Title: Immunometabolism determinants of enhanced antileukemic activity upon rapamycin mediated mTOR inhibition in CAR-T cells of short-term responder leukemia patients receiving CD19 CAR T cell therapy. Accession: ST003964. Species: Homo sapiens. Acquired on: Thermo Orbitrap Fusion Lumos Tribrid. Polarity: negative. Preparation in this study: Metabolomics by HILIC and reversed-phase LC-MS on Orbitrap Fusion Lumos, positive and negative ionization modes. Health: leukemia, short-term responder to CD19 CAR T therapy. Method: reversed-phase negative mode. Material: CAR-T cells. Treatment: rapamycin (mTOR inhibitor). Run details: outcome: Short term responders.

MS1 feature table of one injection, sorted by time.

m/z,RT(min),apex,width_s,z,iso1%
221.082,12.63,2.7e5,6,-,-
161.003,12.63,9.7e4,2,-,-
266.151,12.64,4.1e5,37,-,-
335.033,12.64,3.6e5,63,-,-
211.019,12.64,2.9e5,26,-,-
166.993,12.64,2.7e5,81,-,-
329.043,12.64,1.4e5,37,-,-
441.057,12.64,1.2e5,13,-,-
241.108,12.64,1.2e5,16,-,-
364.987,12.64,1.1e5,7,-,-
207.005,12.65,4.4e5,53,-,-
493.265,12.65,1.4e5,23,-,-
341.043,12.65,1.2e5,8,-,-
422.991,12.65,1.1e5,14,-,-
549.019,12.65,1.1e5,3,-,-
279.026,12.66,1.7e5,62,-,-
140.996,12.66,1.3e5,6,-,-
563.307,12.66,1.0e5,3,-,-
272.980,12.66,1.0e5,6,-,-
285.016,12.67,4.3e5,75,-,-
173.118,12.67,3.2e5,5,-,-
286.976,12.67,1.5e5,11,-,-
571.023,12.67,1.4e5,4,-,-
257.023,12.67,1.3e5,57,-,-
154.993,12.68,3.3e5,90,-,-
400.988,12.68,1.1e5,7,-,-
285.171,12.68,1.1e5,5,-,-
269.022,12.69,4.7e5,44,-,-
289.028,12.69,2.7e5,46,-,-
227.129,12.70,6.8e5,5,-,-
251.092,12.70,6.3e5,5,-,-
178.993,12.70,4.3e5,36,-,-
248.979,12.70,3.1e5,18,-,-
267.143,12.70,1.6e5,24,-,-
183.139,12.70,1.4e5,2,-,-
457.245,12.70,1.4e5,3,-,-
449.045,12.70,1.1e5,5,-,-
315.181,12.71,2.2e5,10,-,-
283.155,12.71,1.5e5,7,-,-
237.016,12.72,2.4e5,66,-,-
415.234,12.72,1.2e5,6,-,-
589.013,12.72,1.1e5,7,-,-
297.047,12.73,5.0e5,4,-,-
249.016,12.73,3.5e5,56,-,-
307.156,12.73,1.4e5,4,-,-
333.155,12.73,1.1e5,3,-,-
309.172,12.74,1.4e5,9,-,-
525.039,12.74,1.2e5,10,-,-
162.999,12.75,2.6e5,6,-,-
409.050,12.75,1.6e5,42,-,-
329.161,12.75,1.3e5,11,-,-
473.239,12.76,1.4e5,5,-,-
284.004,12.76,1.1e5,2,-,-
325.202,12.77,4.0e5,37,-,-
213.015,12.77,2.1e5,43,-,-
333.054,12.77,1.7e5,31,-,-
201.015,12.77,1.5e5,35,-,-
366.983,12.77,1.3e5,9,-,-
319.039,12.78,5.4e5,38,-,-
388.987,12.78,1.3e5,11,-,-
551.016,12.79,1.5e5,7,-,-
340.012,12.79,1.3e5,7,-,-
275.013,12.80,3.4e5,67,-,-
255.160,12.80,2.9e5,5,-,-
312.172,12.80,2.5e5,43,-,-
217.009,12.80,2.4e5,64,-,-
353.195,12.80,2.0e5,8,-,-
521.006,12.80,1.7e5,12,-,-
287.186,12.80,1.2e5,7,-,-
187.134,12.81,1.9e5,4,-,-
313.030,12.81,1.2e5,9,-,-
331.249,12.82,4.6e5,5,-,-
299.032,12.83,2.3e5,49,-,-
441.056,12.83,1.4e5,13,-,-
333.018,12.84,7.4e5,78,-,-
297.047,12.84,3.5e5,4,-,-
422.990,12.84,1.5e5,10,-,-
157.051,12.84,1.3e5,209,-,-
236.979,12.85,6.9e5,6,-,-
267.006,12.85,6.7e5,65,-,-
282.982,12.85,4.0e5,8,-,-
297.017,12.85,4.0e5,59,-,-
357.036,12.85,2.1e5,39,-,-
252.974,12.85,1.6e5,5,-,-
555.009,12.85,1.4e5,10,-,-
475.042,12.85,1.3e5,27,-,-
436.987,12.85,1.3e5,7,-,-
603.029,12.85,1.3e5,15,-,-
557.025,12.85,1.2e5,5,-,-
343.020,12.87,6.3e5,73,-,-
277.010,12.87,4.3e5,70,-,-
279.160,12.87,1.9e5,4,-,-
291.026,12.87,1.9e5,40,-,-
243.025,12.87,1.8e5,25,-,-
162.982,12.87,1.5e5,5,-,-
311.033,12.87,1.5e5,25,-,-
577.032,12.87,1.4e5,9,-,-
804.574,12.87,1.4e5,9,-,-
131.035,12.87,1.4e5,3,-,-
117.019,12.87,1.2e5,14,-,-
